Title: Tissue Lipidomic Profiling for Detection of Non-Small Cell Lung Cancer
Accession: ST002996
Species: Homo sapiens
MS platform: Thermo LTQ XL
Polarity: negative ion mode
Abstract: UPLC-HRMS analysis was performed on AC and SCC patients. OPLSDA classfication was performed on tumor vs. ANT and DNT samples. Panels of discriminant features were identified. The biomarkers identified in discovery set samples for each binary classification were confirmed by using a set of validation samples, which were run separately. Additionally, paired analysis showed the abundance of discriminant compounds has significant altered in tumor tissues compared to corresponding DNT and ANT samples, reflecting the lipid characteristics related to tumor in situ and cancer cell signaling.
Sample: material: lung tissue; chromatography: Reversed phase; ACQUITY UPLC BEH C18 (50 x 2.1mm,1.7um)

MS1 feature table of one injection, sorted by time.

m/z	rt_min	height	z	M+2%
229.0244	4.06	4.9e4	-	-
893.1552	4.06	4.4e4	1	-
239.1279	4.06	2.7e4	-	-
769.5609	4.08	5.4e4	-	-
338.1967	4.08	4.9e4	-	-
173.0084	4.08	3.7e4	-	-
147.0285	4.08	3.7e4	-	-
714.3896	4.08	3.7e4	-	-
700.9066	4.08	3.4e4	-	-
924.4664	4.08	3.4e4	2	-
136.0388	4.08	3.3e4	-	-
839.4633	4.08	3.1e4	-	-
912.9638	4.08	3.0e4	-	-
735.5282	4.10	4.1e5	1	12
887.4489	4.10	7.3e4	2	-
756.5165	4.10	5.3e4	-	-
851.5523	4.10	4.2e4	-	-
730.9041	4.10	4.2e4	-	-
831.5471	4.10	3.7e4	-	-
144.9903	4.10	3.5e4	-	-
618.4762	4.12	2.9e5	1	13
691.4545	4.12	2.1e5	1	-
1185.7097	4.12	1.2e5	1	34
788.5210	4.12	4.6e4	-	-
136.0501	4.12	4.3e4	-	-
122.0313	4.12	4.2e4	-	-
184.0139	4.12	4.2e4	-	-
283.1907	4.12	4.0e4	-	-
313.2379	4.12	3.9e4	-	-
475.3647	4.12	3.7e4	-	-
534.3917	4.12	3.6e4	-	-
183.0656	4.12	3.3e4	-	-
159.1012	4.12	3.0e4	-	-
803.1045	4.12	2.9e4	-	-
106.0394	4.12	2.8e4	-	-
738.5063	4.14	1.6e5	-	-
781.5005	4.14	5.1e4	-	-
325.2166	4.14	4.0e4	-	-
866.4427	4.14	3.9e4	2	-
295.2271	4.14	3.7e4	-	-
127.0385	4.14	3.6e4	-	-
734.4974	4.14	3.4e4	-	-
822.4366	4.16	1.9e5	2	-
1137.6887	4.16	1.8e5	1	-
784.4881	4.16	5.6e4	1	-
153.0290	4.16	3.0e4	-	-
109.9979	4.16	2.9e4	-	-
804.5388	4.18	4.7e4	-	-
949.5092	4.18	4.4e4	-	-
299.9182	4.18	4.2e4	-	-
557.4563	4.20	3.9e5	1	-
136.9977	4.20	2.6e5	-	-
739.5101	4.20	1.1e5	-	-
812.5179	4.20	8.3e4	1	-
734.4738	4.20	5.3e4	-	-
575.4518	4.20	4.9e4	-	-
894.5795	4.20	4.1e4	-	-
183.1014	4.20	3.6e4	-	-
132.0552	4.20	3.4e4	-	-
311.2222	4.20	3.3e4	-	-
248.9596	4.20	3.1e4	-	-
564.4022	4.22	2.1e5	-	-
226.8002	4.22	8.5e4	-	-
209.0093	4.22	4.5e4	-	-
853.5180	4.22	4.3e4	-	-
507.3861	4.22	4.0e4	-	-
1139.6950	4.22	3.4e4	-	-
666.4475	4.22	3.3e4	-	-
227.1278	4.22	3.0e4	-	-
369.3366	4.24	3.5e5	1	-
887.5031	4.24	6.2e4	-	-
403.2633	4.24	3.9e4	-	-
197.0092	4.24	3.8e4	-	-
204.9879	4.24	3.5e4	-	-
140.0239	4.24	3.0e4	-	-
717.4702	4.25	5.3e5	1	-
760.5129	4.25	5.2e4	-	-
920.5942	4.25	5.2e4	-	-
231.0150	4.25	4.5e4	-	-
118.0394	4.25	4.0e4	-	-
207.0035	4.25	3.7e4	-	-
866.5542	4.25	3.4e4	-	-
395.3522	4.25	3.3e4	-	-
780.5178	4.25	3.2e4	-	-
731.4856	4.27	4.6e4	-	-
234.0146	4.27	4.5e4	-	-
123.0184	4.27	4.3e4	-	-
125.8983	4.27	3.8e4	-	-
232.9306	4.27	3.3e4	-	-
184.0139	4.27	3.3e4	-	-
728.8931	4.29	4.0e5	2	-
132.8663	4.29	3.9e5	-	-
807.4980	4.29	7.3e4	-	-
182.0176	4.29	6.7e4	-	-
782.5343	4.29	4.9e4	-	-
458.4206	4.29	4.6e4	-	-
163.9068	4.29	4.0e4	-	-
892.5310	4.29	3.4e4	-	-
145.0141	4.29	2.7e4	-	-
914.5893	4.31	1.3e5	-	-
575.4673	4.31	6.4e4	-	-
231.9989	4.31	4.8e4	-	-
861.4889	4.31	4.6e4	-	-
327.2534	4.31	3.8e4	-	-
184.0251	4.31	3.2e4	-	-
801.5371	4.31	2.9e4	-	-
443.2470	4.31	2.9e4	-	-
121.0279	4.33	3.9e5	-	-
780.4811	4.33	1.5e5	1	-
1040.6365	4.33	1.1e5	1	-
699.4772	4.33	7.9e4	1	-
565.4055	4.33	6.4e4	-	-
368.2669	4.33	4.9e4	-	-
730.4654	4.33	3.9e4	-	-
155.0346	4.33	3.5e4	-	-
869.5720	4.33	3.5e4	-	-
757.5012	4.35	2.2e5	1	-
1067.1648	4.35	9.7e4	-	-
444.3598	4.35	6.2e4	-	-
173.1170	4.35	4.1e4	-	-
516.4175	4.35	4.1e4	-	-
473.2815	4.35	2.6e4	-	-
659.5106	4.37	4.5e5	1	13
526.4463	4.37	3.1e5	1	-
787.5206	4.37	2.8e5	1	22
1066.6587	4.37	1.6e5	-	-
604.4607	4.37	1.5e5	1	-
714.5071	4.37	1.2e5	-	-
594.4341	4.37	9.2e4	-	-
781.5702	4.37	8.0e4	-	-
810.5292	4.37	7.8e4	-	-
149.0229	4.37	6.2e4	-	-
600.4985	4.37	4.7e4	-	-
112.0024	4.37	4.1e4	-	-
829.4870	4.37	3.6e4	-	-
204.8807	4.37	3.5e4	-	-
710.4761	4.37	3.2e4	-	-
173.0084	4.37	3.0e4	-	-
584.4887	4.37	3.0e4	-	-
125.0340	4.37	2.8e4	-	-
195.0400	4.39	2.7e5	-	-
766.5228	4.39	1.5e5	1	-
709.5043	4.39	1.5e5	1	35
169.0856	4.39	1.0e5	-	-
766.5768	4.39	8.2e4	-	-
171.0185	4.39	7.0e4	-	-
179.8847	4.39	4.3e4	-	-
166.0138	4.39	2.7e4	-	-
734.4977	4.41	7.7e4	-	-
636.4594	4.41	4.9e4	-	-
157.0855	4.41	4.8e4	-	-
127.9974	4.41	4.5e4	-	-
113.0591	4.41	3.3e4	-	-
700.9076	4.41	3.1e4	-	-
662.4756	4.43	7.9e4	1	-
171.0298	4.43	4.8e4	-	-
159.1012	4.43	4.5e4	-	-
1146.0482	4.43	3.7e4	-	-
111.0071	4.43	3.2e4	-	-
1058.1631	4.45	2.1e5	2	-
765.5734	4.45	1.4e5	-	-
783.5165	4.45	1.3e5	-	-
1066.1605	4.45	7.0e4	-	-
901.5432	4.45	5.6e4	-	-
1123.0475	4.45	4.6e4	2	-
124.0025	4.45	3.4e4	-	-
693.4701	4.47	2.7e5	1	-
740.5221	4.47	1.0e5	-	-
1060.1487	4.47	8.1e4	-	-
502.3926	4.47	6.7e4	-	-
129.7466	4.47	5.4e4	-	-
311.0007	4.47	4.3e4	-	-
194.0095	4.47	4.2e4	-	-
109.9979	4.47	3.6e4	-	-
759.5075	4.47	3.3e4	-	-
552.4621	4.49	5.0e5	1	10
620.4493	4.49	1.4e5	1	-
878.5834	4.49	1.3e5	1	-
814.5406	4.49	8.0e4	-	-
1080.1725	4.49	7.3e4	-	-
521.3965	4.49	7.1e4	-	-
125.8980	4.49	2.9e4	-	-
789.5751	4.51	1.9e5	1	-
1071.1715	4.51	1.8e5	2	-
734.4743	4.51	8.7e4	-	-
784.5194	4.51	7.1e4	-	-
249.9773	4.51	5.9e4	-	-
129.8559	4.51	4.4e4	-	-
777.5742	4.51	4.3e4	-	-
215.9928	4.51	3.8e4	-	-
685.5260	4.53	3.7e5	1	-
915.5971	4.53	1.9e5	1	-
969.6079	4.53	1.2e5	1	-
961.6035	4.53	1.1e5	1	-
816.5379	4.53	1.1e5	-	-
793.5385	4.53	6.8e4	-	-
925.5198	4.53	6.7e4	-	-
173.9931	4.53	6.5e4	-	-
741.5239	4.53	5.8e4	-	-
129.8578	4.53	4.2e4	-	-
130.0857	4.53	3.3e4	-	-
842.5538	4.55	1.6e5	1	-
736.4910	4.55	1.6e5	-	-
810.5053	4.55	1.5e5	1	-
1191.7705	4.55	1.1e5	1	39
664.4912	4.55	9.1e4	-	-
129.7441	4.55	4.8e4	-	-
192.3767	4.55	4.3e4	-	-
739.5115	4.55	4.0e4	-	-
186.3886	4.55	3.8e4	-	-
743.1378	4.57	1.8e5	1	55
813.5371	4.57	1.5e5	-	-
1073.1571	4.57	1.0e5	-	-
741.9012	4.57	6.5e4	-	-
1171.7120	4.57	5.1e4	-	-
112.0024	4.57	3.8e4	-	-
817.5401	4.59	5.7e4	-	-
153.0290	4.59	5.6e4	-	-
151.0386	4.59	5.3e4	-	-
228.0630	4.59	4.7e4	-	-
437.3631	4.59	4.5e4	-	-
789.1431	4.61	3.2e5	1	70
792.5378	4.61	1.4e5	-	-
904.5991	4.61	9.7e4	1	-
559.4712	4.61	8.3e4	1	-
521.0815	4.61	7.9e4	-	-
737.4936	4.61	6.5e4	-	-
816.5012	4.61	4.6e4	-	-
145.0140	4.63	4.4e4	-	-
1111.1701	4.63	4.1e4	-	-
729.1766	4.65	5.1e5	1	46
900.5740	4.65	2.7e5	1	19
760.4866	4.65	2.1e5	1	-
764.5235	4.65	1.1e5	1	-
781.5016	4.65	6.1e4	-	-
338.1966	4.65	4.9e4	-	-
150.9900	4.65	3.5e4	-	-
827.5530	4.67	1.6e5	-	-
201.9882	4.67	6.6e4	-	-
881.2131	4.67	6.5e4	-	-
884.5790	4.67	6.1e4	-	-
834.5653	4.67	5.3e4	-	-
134.0456	4.67	5.0e4	-	-
248.9723	4.67	4.9e4	-	-
163.0023	4.67	4.5e4	-	-
137.0341	4.67	3.4e4	-	-
171.0298	4.67	3.0e4	-	-
877.2136	4.68	2.3e5	1	75
239.0587	4.68	2.0e5	-	-
749.5434	4.68	1.7e5	1	-
223.0273	4.68	1.6e5	-	-
165.0394	4.68	9.3e4	-	-
134.0344	4.68	5.2e4	-	-
145.0855	4.68	4.7e4	-	-
100.8385	4.68	4.2e4	-	-
109.0390	4.68	4.1e4	-	-
142.0394	4.68	3.8e4	-	-
201.1120	4.68	3.5e4	-	-
786.5290	4.70	1.2e5	-	-
127.9696	4.70	9.3e4	-	-
127.9667	4.70	8.3e4	-	-
757.4834	4.70	7.5e4	-	-
128.0782	4.70	6.2e4	-	-
169.9982	4.70	4.9e4	-	-
311.0005	4.70	4.7e4	-	-
180.9719	4.70	4.5e4	-	-
549.4107	4.70	4.4e4	-	-
782.5716	4.70	3.5e4	-	-
574.4231	4.70	3.2e4	-	-
128.0809	4.72	6.0e4	-	-
131.0698	4.72	4.8e4	-	-
181.0704	4.72	4.0e4	-	-
818.5534	4.74	4.2e5	1	16
777.5367	4.74	1.8e5	-	-
778.5577	4.74	1.5e5	1	-
269.2113	4.74	4.3e4	-	-
140.0238	4.74	3.6e4	-	-
593.1207	4.76	2.9e5	1	40
313.0778	4.76	9.4e4	-	-
842.5159	4.76	8.0e4	-	-
290.0872	4.76	6.2e4	-	-
240.0583	4.76	3.5e4	-	-
213.0041	4.80	1.1e5	-	-
155.0083	4.80	6.0e4	-	-
161.0090	4.82	1.3e5	-	-
222.0145	4.82	1.1e5	-	-
132.0187	4.82	1.1e5	-	-
132.8664	4.84	3.9e5	-	-
152.9928	4.86	2.3e5	-	-
186.3770	4.90	5.4e5	-	-
178.9768	4.90	3.4e5	-	-
100.8372	4.92	5.2e5	-	-
136.9978	4.97	5.1e5	-	-
707.4854	4.97	4.3e5	-	-
139.0056	4.99	4.8e5	-	-
121.0279	5.05	3.1e5	-	-
185.0091	5.09	4.9e5	-	-
160.9978	5.09	3.3e5	-	-
132.0187	5.09	3.0e5	-	-
136.0136	5.09	2.2e5	-	-
188.0088	5.11	1.8e5	-	-
174.9547	5.11	1.8e5	-	-
618.4763	5.13	3.0e5	-	-
164.9927	5.13	2.6e5	-	-
766.5036	5.13	2.5e5	-	-
121.9979	5.13	1.7e5	-	-
203.0198	5.15	2.2e5	-	-
208.3808	5.15	1.3e5	-	-
106.0030	5.17	1.3e5	-	-
785.5326	5.18	5.4e5	-	-
716.4775	5.18	1.9e5	-	-
148.0137	5.18	1.2e5	-	-
1153.7150	5.18	1.2e5	-	-
222.0146	5.18	1.1e5	-	-
228.0153	5.18	9.1e4	-	-
204.9879	5.18	8.5e4	-	-
745.5510	5.20	3.8e5	1	-
150.9963	5.20	1.7e5	-	-
119.0064	5.20	1.4e5	-	-
173.0079	5.20	1.3e5	-	-
204.0037	5.20	1.2e5	-	-
870.4279	5.20	1.1e5	-	-
790.5005	5.20	9.6e4	-	-
136.9977	5.22	3.9e5	-	-
947.3830	5.22	1.2e5	-	-
135.9694	5.22	1.1e5	-	-
586.3292	5.22	8.8e4	-	-
715.4747	5.24	4.3e5	-	-
145.0853	5.24	5.7e4	-	-
867.5372	5.26	2.6e5	1	-
207.9988	5.26	1.6e5	-	-
390.8695	5.26	1.6e5	-	-
179.0084	5.26	1.3e5	-	-
759.5646	5.26	1.1e5	-	-
789.5238	5.26	7.9e4	-	-
169.9982	5.26	6.8e4	-	-
977.5241	5.26	5.9e4	-	-
838.5602	5.28	2.7e5	1	-
733.4843	5.28	1.0e5	-	-
225.0605	5.28	1.0e5	-	-
686.4751	5.28	9.9e4	-	-
185.0806	5.28	7.3e4	-	-
145.0492	5.28	7.1e4	-	-
712.4905	5.30	3.2e5	1	-
135.0299	5.30	2.9e5	-	-
210.0045	5.30	1.0e5	-	-
233.1536	5.30	8.8e4	-	-
596.4882	5.30	7.0e4	-	-
149.9752	5.30	5.3e4	-	-
173.1169	5.30	5.1e4	-	-
214.8847	5.30	4.4e4	-	-
127.9722	5.30	3.5e4	-	-
201.0042	5.32	1.4e5	-	-
303.2322	5.32	7.6e4	-	-
136.8614	5.32	7.2e4	-	-
230.0308	5.32	6.3e4	-	-
234.0147	5.32	5.7e4	-	-
180.0036	5.32	5.4e4	-	-
144.0650	5.32	5.4e4	-	-
698.9092	5.32	4.6e4	-	-
143.9505	5.32	4.3e4	-	-
240.9994	5.32	3.4e4	-	-
293.1753	5.34	2.9e5	-	-
803.5537	5.34	1.6e5	-	-
149.9817	5.34	4.8e4	-	-
703.5362	5.34	4.4e4	-	-
191.1064	5.34	4.4e4	-	-
283.1908	5.34	3.4e4	-	-
762.5330	5.36	2.8e5	-	-
922.3827	5.36	1.0e5	-	-
866.5899	5.36	7.7e4	1	-
209.0093	5.36	7.3e4	-	-
383.3522	5.36	5.8e4	-	-
147.0184	5.36	4.1e4	-	-
920.3829	5.38	8.3e4	-	-
925.3844	5.38	8.0e4	-	-
886.4287	5.38	7.5e4	-	-
127.9973	5.38	4.7e4	-	-
218.0097	5.38	4.4e4	-	-
557.4561	5.38	3.7e4	-	-
338.1971	5.38	3.3e4	-	-
923.3832	5.40	1.3e5	-	-
227.0200	5.40	7.4e4	-	-
953.5224	5.40	6.6e4	-	-
240.0154	5.40	5.7e4	-	-
159.0015	5.40	5.3e4	-	-
154.0130	5.40	4.9e4	-	-
131.0697	5.40	4.5e4	-	-
921.3822	5.42	9.6e4	-	-
169.0856	5.42	7.6e4	-	-
843.4748	5.42	6.0e4	-	-
231.0148	5.42	6.0e4	-	-
817.4998	5.42	5.8e4	-	-
917.4776	5.42	5.2e4	-	-
844.5680	5.42	4.0e4	-	-
845.4268	5.44	2.0e5	1	-
760.5008	5.44	1.8e5	-	-
224.0203	5.44	1.4e5	-	-
741.4894	5.44	9.0e4	1	-
894.5863	5.44	7.3e4	-	-
